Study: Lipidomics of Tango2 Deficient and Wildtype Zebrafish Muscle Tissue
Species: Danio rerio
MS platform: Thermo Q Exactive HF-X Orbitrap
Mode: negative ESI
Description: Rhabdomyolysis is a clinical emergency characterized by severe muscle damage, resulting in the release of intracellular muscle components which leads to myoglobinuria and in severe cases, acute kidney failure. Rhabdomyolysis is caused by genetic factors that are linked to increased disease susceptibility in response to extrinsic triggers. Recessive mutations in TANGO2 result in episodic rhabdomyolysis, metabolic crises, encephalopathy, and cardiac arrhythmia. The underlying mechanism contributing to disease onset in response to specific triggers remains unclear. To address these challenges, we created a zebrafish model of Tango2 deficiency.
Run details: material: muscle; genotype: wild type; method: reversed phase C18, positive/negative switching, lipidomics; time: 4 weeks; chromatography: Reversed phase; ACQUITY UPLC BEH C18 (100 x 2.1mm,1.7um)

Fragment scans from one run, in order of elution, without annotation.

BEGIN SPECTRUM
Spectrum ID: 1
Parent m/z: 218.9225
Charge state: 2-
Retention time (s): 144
m/z | Intensität
:-: | :-:
52.7101 | 10
55.6743 | 9
57.1126 | 9
60.5663 | 21
62.4675 | 12
73.0221 | 11
80.8177 | 12
111.5945 | 10
113.9295 | 11
127.8695 | 13
128.8698 | 11
129.8664 | 23
132.9897 | 19
139.6456 | 11
154.9930 | 15
155.0302 | 13
155.1152 | 14
160.8415 | 40
161.8569 | 10
170.9867 | 30
174.9895 | 100
175.0365 | 20
178.9920 | 51
184.8766 | 17
190.9915 | 35
198.9816 | 47
198.9997 | 63
199.0171 | 16
201.8356 | 15
210.1551 | 14
END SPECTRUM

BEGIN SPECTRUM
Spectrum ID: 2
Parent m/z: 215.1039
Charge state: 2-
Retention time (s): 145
m/z | Intensität
:-: | :-:
60.6260 | 8
72.9740 | 5
78.9179 | 4
100.5180 | 4
116.9947 | 9
125.8724 | 100
126.8801 | 5
127.8693 | 6
128.9949 | 13
153.1283 | 9
157.8626 | 29
159.0426 | 10
166.9916 | 30
171.1023 | 10
176.9710 | 4
182.8594 | 23
186.9986 | 6
187.1121 | 4
194.9873 | 47
195.0060 | 9
197.1185 | 8
217.4594 | 29
END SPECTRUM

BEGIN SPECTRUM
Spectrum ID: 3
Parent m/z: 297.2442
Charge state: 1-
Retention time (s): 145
m/z | Intensität
:-: | :-:
177.2191 | 1
183.0120 | 1
183.1385 | 15
190.9924 | 1
228.9899 | 2
248.9998 | 1
256.9854 | 3
261.8923 | 2
276.9861 | 4
279.2345 | 4
297.2440 | 100
END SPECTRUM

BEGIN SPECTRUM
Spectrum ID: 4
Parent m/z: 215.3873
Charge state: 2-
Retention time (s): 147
m/z | Intensität
:-: | :-:
125.8724 | 100
126.8807 | 7
128.9950 | 4
153.1279 | 6
157.8624 | 27
166.9925 | 12
170.8708 | 6
171.1034 | 4
182.8585 | 9
194.9875 | 20
195.0061 | 5
197.1184 | 4
219.1212 | 10
END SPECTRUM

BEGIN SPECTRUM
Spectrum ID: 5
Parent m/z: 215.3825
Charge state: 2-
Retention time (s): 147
m/z | Intensität
:-: | :-:
60.7300 | 5
125.8724 | 100
126.8799 | 8
127.8695 | 4
128.9954 | 8
153.1282 | 5
157.8627 | 26
166.9920 | 15
171.1018 | 5
182.8575 | 11
194.9870 | 21
195.0068 | 6
END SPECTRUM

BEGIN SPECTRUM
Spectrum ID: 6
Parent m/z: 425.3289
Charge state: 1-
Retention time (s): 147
m/z | Intensität
:-: | :-:
59.0127 | 5
80.9169 | 3
87.0077 | 9
96.9589 | 9
216.0138 | 12
216.0405 | 15
339.2886 | 5
351.2899 | 5
363.3283 | 21
364.9908 | 3
367.2858 | 3
379.3224 | 9
381.3380 | 6
385.0025 | 4
389.3074 | 4
390.7392 | 3
405.0133 | 9
407.3164 | 22
425.3278 | 100
END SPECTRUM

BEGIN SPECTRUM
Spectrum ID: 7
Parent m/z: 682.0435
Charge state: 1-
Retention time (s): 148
m/z | Intensität
:-: | :-:
52.0108 | 4
92.9944 | 5
111.8581 | 4
143.0112 | 23
213.0146 | 34
219.1156 | 21
229.0109 | 5
453.0336 | 100
461.7576 | 5
528.3329 | 5
650.0557 | 13
682.0453 | 41
END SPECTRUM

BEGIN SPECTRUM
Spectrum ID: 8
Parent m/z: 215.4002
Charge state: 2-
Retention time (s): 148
m/z | Intensität
:-: | :-:
125.8724 | 100
126.8806 | 6
127.8702 | 7
128.9954 | 5
153.1282 | 5
157.8626 | 29
166.9922 | 13
170.8712 | 5
171.1027 | 4
182.8596 | 10
194.9871 | 20
197.1185 | 4
219.1137 | 10
END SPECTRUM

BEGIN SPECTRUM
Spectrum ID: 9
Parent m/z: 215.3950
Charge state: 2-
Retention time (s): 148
m/z | Intensität
:-: | :-:
125.8724 | 100
126.8801 | 6
157.8626 | 25
166.9932 | 10
182.8592 | 8
194.9870 | 12
195.0066 | 6
197.1185 | 4
END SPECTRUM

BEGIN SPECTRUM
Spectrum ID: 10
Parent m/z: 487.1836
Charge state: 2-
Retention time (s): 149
m/z | Intensität
:-: | :-:
50.4144 | 5
60.8427 | 10
60.8456 | 5
67.8692 | 5
73.0398 | 73
85.0401 | 7
116.7924 | 4
173.0582 | 10
215.2853 | 28
215.3123 | 37
259.0779 | 9
259.1067 | 100
291.6910 | 4
308.9924 | 5
467.0016 | 6
487.1844 | 57
END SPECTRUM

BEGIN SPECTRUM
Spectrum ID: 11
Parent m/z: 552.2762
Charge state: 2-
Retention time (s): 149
m/z | Intensität
:-: | :-:
59.0131 | 33
59.1186 | 12
60.9167 | 20
60.9198 | 17
78.9579 | 49
98.1885 | 13
113.7224 | 11
127.8694 | 13
140.0119 | 18
190.6738 | 10
224.0705 | 47
242.0804 | 18
267.2333 | 15
283.2447 | 65
301.7043 | 25
302.7715 | 12
327.2330 | 100
515.3826 | 11
END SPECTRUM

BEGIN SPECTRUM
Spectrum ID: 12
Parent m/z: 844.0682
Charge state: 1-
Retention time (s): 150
m/z | Intensität
:-: | :-:
183.1487 | 72
325.1831 | 100
422.9395 | 67
722.9984 | 81
END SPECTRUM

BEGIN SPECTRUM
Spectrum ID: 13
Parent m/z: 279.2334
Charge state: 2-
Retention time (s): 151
m/z | Intensität
:-: | :-:
52.3415 | 1
58.5450 | 1
60.9161 | 1
60.9192 | 2
62.4661 | 1
81.0508 | 1
96.9591 | 4
103.8392 | 1
105.1476 | 1
125.8724 | 1
142.2879 | 1
157.4595 | 1
210.9994 | 1
231.0058 | 1
238.9932 | 4
259.0002 | 5
279.2335 | 100
END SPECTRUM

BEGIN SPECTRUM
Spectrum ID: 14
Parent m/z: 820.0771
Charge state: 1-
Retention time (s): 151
m/z | Intensität
:-: | :-:
59.0004 | 14
219.0218 | 71
561.6848 | 16
585.5463 | 17
820.0759 | 100
END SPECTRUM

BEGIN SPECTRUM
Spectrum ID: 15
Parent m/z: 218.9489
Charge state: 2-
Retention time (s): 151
m/z | Intensität
:-: | :-:
52.9322 | 13
54.3001 | 11
60.5653 | 18
63.6038 | 13
124.5293 | 13
129.8667 | 27
132.9900 | 23
135.0241 | 15
154.9915 | 16
160.8418 | 69
163.0189 | 14
170.9873 | 51
174.9892 | 100
175.0183 | 15
175.0371 | 26
178.9923 | 57
186.8895 | 15
190.9920 | 30
198.9819 | 45
199.0000 | 75
201.8349 | 31
END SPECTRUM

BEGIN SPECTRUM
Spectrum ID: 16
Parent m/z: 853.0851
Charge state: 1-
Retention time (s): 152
m/z | Intensität
:-: | :-:
199.9646 | 18
213.0143 | 29
293.7715 | 19
333.8564 | 20
337.7472 | 17
760.9859 | 18
853.0843 | 100
END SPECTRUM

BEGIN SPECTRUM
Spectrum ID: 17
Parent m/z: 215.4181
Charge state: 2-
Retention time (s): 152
m/z | Intensität
:-: | :-:
125.8724 | 100
126.8801 | 8
127.8697 | 5
153.1280 | 5
157.8623 | 28
159.0422 | 4
166.9917 | 9
182.8602 | 6
194.9873 | 16
195.0063 | 4
219.1084 | 4
END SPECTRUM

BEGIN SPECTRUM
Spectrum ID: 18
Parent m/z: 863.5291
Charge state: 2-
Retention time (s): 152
m/z | Intensität
:-: | :-:
206.9357 | 22
264.8583 | 22
265.3479 | 25
279.7227 | 22
301.6548 | 45
309.9945 | 24
435.0218 | 100
649.0444 | 27
650.0601 | 23
682.0300 | 23
702.3482 | 45
END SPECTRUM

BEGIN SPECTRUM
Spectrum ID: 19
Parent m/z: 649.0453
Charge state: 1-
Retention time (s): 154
m/z | Intensität
:-: | :-:
126.1065 | 1
213.0150 | 3
215.1863 | 11
215.2131 | 9
293.7789 | 2
347.0126 | 3
367.0197 | 2
387.0238 | 3
435.0234 | 19
541.0132 | 2
580.0529 | 2
629.0402 | 3
649.0461 | 100
END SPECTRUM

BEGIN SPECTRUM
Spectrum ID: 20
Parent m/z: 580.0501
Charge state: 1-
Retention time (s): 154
m/z | Intensität
:-: | :-:
96.0034 | 1
172.8933 | 1
205.2025 | 1
216.9235 | 6
367.0355 | 9
559.0386 | 1
560.0486 | 2
580.0504 | 100
END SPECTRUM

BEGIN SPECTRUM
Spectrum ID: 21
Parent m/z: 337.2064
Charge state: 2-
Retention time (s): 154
m/z | Intensität
:-: | :-:
60.6613 | 1
79.9562 | 2
96.9591 | 27
122.9748 | 2
216.8665 | 8
276.9883 | 1
296.9960 | 1
316.9872 | 4
337.2064 | 100
END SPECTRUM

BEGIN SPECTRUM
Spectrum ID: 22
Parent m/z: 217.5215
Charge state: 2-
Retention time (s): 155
m/z | Intensität
:-: | :-:
68.9948 | 5
125.8724 | 5
127.8695 | 100
128.8772 | 8
145.0263 | 18
159.8597 | 27
172.9927 | 34
173.9959 | 5
176.9957 | 6
181.8970 | 8
197.0032 | 10
219.0383 | 7
219.0641 | 7
END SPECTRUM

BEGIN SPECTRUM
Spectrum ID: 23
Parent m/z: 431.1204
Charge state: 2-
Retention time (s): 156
m/z | Intensität
:-: | :-:
60.7143 | 4
60.8441 | 7
60.8471 | 7
88.0145 | 4
94.7924 | 4
100.5446 | 4
143.0499 | 6
152.9948 | 5
171.0563 | 9
173.0580 | 47
188.1208 | 4
199.0377 | 65
215.2808 | 38
215.3076 | 21
231.0095 | 8
231.0751 | 100
350.9866 | 5
366.6514 | 5
370.9945 | 7
390.9985 | 9
411.0068 | 19
431.1230 | 13
END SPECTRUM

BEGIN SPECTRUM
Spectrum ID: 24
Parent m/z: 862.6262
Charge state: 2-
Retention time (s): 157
m/z | Intensität
:-: | :-:
181.1872 | 31
219.0533 | 89
219.0788 | 59
296.7820 | 35
301.7053 | 29
387.0225 | 36
435.0196 | 100
580.0640 | 38
650.0558 | 32
822.9973 | 37
END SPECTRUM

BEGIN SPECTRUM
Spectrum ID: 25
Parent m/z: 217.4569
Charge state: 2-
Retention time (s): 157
m/z | Intensität
:-: | :-:
68.9947 | 5
127.8695 | 100
128.8776 | 9
145.0263 | 20
159.8596 | 30
172.9928 | 28
176.9965 | 6
181.8978 | 7
197.0039 | 8
219.0516 | 14
END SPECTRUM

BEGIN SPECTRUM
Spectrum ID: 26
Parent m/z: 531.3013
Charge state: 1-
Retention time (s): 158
m/z | Intensität
:-: | :-:
96.9593 | 7
105.0575 | 1
185.1109 | 1
210.7644 | 1
219.1073 | 1
219.1334 | 2
306.2531 | 2
387.0188 | 1
515.1613 | 1
531.3009 | 100
END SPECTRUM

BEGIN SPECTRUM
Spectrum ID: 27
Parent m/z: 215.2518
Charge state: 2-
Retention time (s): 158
m/z | Intensität
:-: | :-:
125.8725 | 100
126.8806 | 6
128.9953 | 5
153.1277 | 4
157.8625 | 25
166.9923 | 13
170.8704 | 5
182.8581 | 11
194.9880 | 16
219.1132 | 6
END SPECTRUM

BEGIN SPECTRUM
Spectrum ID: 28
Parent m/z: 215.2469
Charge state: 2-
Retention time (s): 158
m/z | Intensität
:-: | :-:
125.8724 | 100
126.8806 | 8
127.8696 | 4
128.9953 | 6
153.1278 | 5
157.8629 | 28
159.0423 | 4
166.9926 | 11
171.1023 | 4
182.8593 | 11
194.9874 | 16
195.0065 | 4
197.1179 | 4
218.6868 | 8
END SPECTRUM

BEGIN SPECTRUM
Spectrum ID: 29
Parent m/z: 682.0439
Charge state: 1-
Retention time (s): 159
m/z | Intensität
:-: | :-:
112.9111 | 4
143.0105 | 23
170.1680 | 4
213.0147 | 35
218.9890 | 14
229.0098 | 6
239.0103 | 6
246.0831 | 4
375.1595 | 4
387.0206 | 5
453.0333 | 100
639.7890 | 5
650.0536 | 16
682.0445 | 52
END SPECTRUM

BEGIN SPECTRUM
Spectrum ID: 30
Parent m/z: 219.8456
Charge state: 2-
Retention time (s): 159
m/z | Intensität
:-: | :-:
60.9207 | 1
129.8669 | 2
143.8979 | 1
159.8941 | 1
160.8414 | 4
161.8559 | 1
184.8763 | 2
201.8349 | 3
201.8790 | 1
202.8878 | 2
215.0526 | 3
215.0790 | 3
219.8455 | 100
END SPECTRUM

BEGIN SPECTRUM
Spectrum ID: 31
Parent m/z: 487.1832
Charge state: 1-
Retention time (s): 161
m/z | Intensität
:-: | :-:
60.9190 | 10
73.0398 | 64
85.0397 | 5
150.9796 | 4
160.8412 | 5
162.8379 | 5
173.0580 | 12
259.1065 | 100
266.1270 | 5
313.1218 | 5
422.9667 | 5
467.0017 | 5
487.1843 | 53
END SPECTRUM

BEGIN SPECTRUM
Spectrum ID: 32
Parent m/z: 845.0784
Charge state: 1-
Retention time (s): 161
m/z | Intensität
:-: | :-:
162.8856 | 11
169.8902 | 12
216.8899 | 100
220.7884 | 12
257.8700 | 15
845.0718 | 28
END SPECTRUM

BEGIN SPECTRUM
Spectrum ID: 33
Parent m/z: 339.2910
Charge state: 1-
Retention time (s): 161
m/z | Intensität
:-: | :-:
183.0118 | 100
184.0195 | 13
198.0351 | 8
216.8799 | 15
339.2915 | 90
END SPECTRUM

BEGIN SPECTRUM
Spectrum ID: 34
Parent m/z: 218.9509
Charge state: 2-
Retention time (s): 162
m/z | Intensität
:-: | :-:
54.9807 | 10
60.5679 | 13
97.1032 | 10
99.7605 | 11
101.8842 | 14
118.6174 | 11
127.8692 | 15
128.8702 | 16
129.8665 | 30
132.9906 | 15
154.9920 | 23
160.8413 | 40
164.1459 | 13
170.9871 | 41
174.9892 | 100
175.0204 | 15
175.0373 | 34
178.9924 | 54
190.9916 | 31
198.9817 | 50
198.9995 | 64
201.8349 | 37
201.8793 | 12
202.8875 | 17
END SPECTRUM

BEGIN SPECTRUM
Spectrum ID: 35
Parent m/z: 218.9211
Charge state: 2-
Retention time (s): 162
m/z | Intensität
:-: | :-:
52.9943 | 8
54.7579 | 7
60.7940 | 18
84.1742 | 8
93.8369 | 7
116.6421 | 7
128.8699 | 12
129.8668 | 16
132.9896 | 12
142.9927 | 9
154.9924 | 11
160.8418 | 44
170.9870 | 24
174.9894 | 66
175.0178 | 7
175.0372 | 14
178.9921 | 37
179.0098 | 10
190.9916 | 28
198.9814 | 25
198.9996 | 53
201.8349 | 26
201.8787 | 10
202.8866 | 13
215.5412 | 100
END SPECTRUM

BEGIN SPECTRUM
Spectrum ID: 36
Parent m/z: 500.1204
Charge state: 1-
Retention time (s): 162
m/z | Intensität
:-: | :-:
60.9174 | 6
125.8725 | 62
126.8803 | 29
141.8676 | 12
155.8835 | 5
157.8625 | 14
168.8917 | 9
301.7086 | 4
303.2328 | 17
427.0906 | 100
END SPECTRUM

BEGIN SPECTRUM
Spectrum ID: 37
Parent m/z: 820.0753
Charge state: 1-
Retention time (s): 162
m/z | Intensität
:-: | :-:
60.9133 | 25
60.9162 | 33
111.1139 | 16
484.5307 | 20
596.1798 | 24
701.6959 | 38
820.0810 | 100
END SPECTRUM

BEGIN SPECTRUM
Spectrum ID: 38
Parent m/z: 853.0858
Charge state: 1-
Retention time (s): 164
m/z | Intensität
:-: | :-:
88.0070 | 16
104.9348 | 13
217.7479 | 100
386.9268 | 15
453.3614 | 15
683.3381 | 17
685.2167 | 16
853.0954 | 78
END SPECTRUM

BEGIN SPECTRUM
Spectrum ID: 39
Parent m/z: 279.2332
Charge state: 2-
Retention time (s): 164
m/z | Intensität
:-: | :-:
60.9235 | 2
82.7957 | 2
96.9589 | 8
115.8291 | 2
125.8724 | 2
182.9874 | 2
192.9887 | 2
203.0087 | 2
211.0001 | 3
217.7091 | 2
217.7394 | 6
218.9872 | 3
228.9902 | 2
231.0073 | 2
231.7256 | 2
238.9921 | 9
258.9993 | 9
273.1348 | 1
279.2335 | 100
301.7042 | 3
END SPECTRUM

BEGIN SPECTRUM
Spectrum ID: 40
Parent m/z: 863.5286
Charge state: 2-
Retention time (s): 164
m/z | Intensität
:-: | :-:
126.0506 | 25
435.0226 | 100
475.0279 | 25
710.3628 | 63
1322.0334 | 23
END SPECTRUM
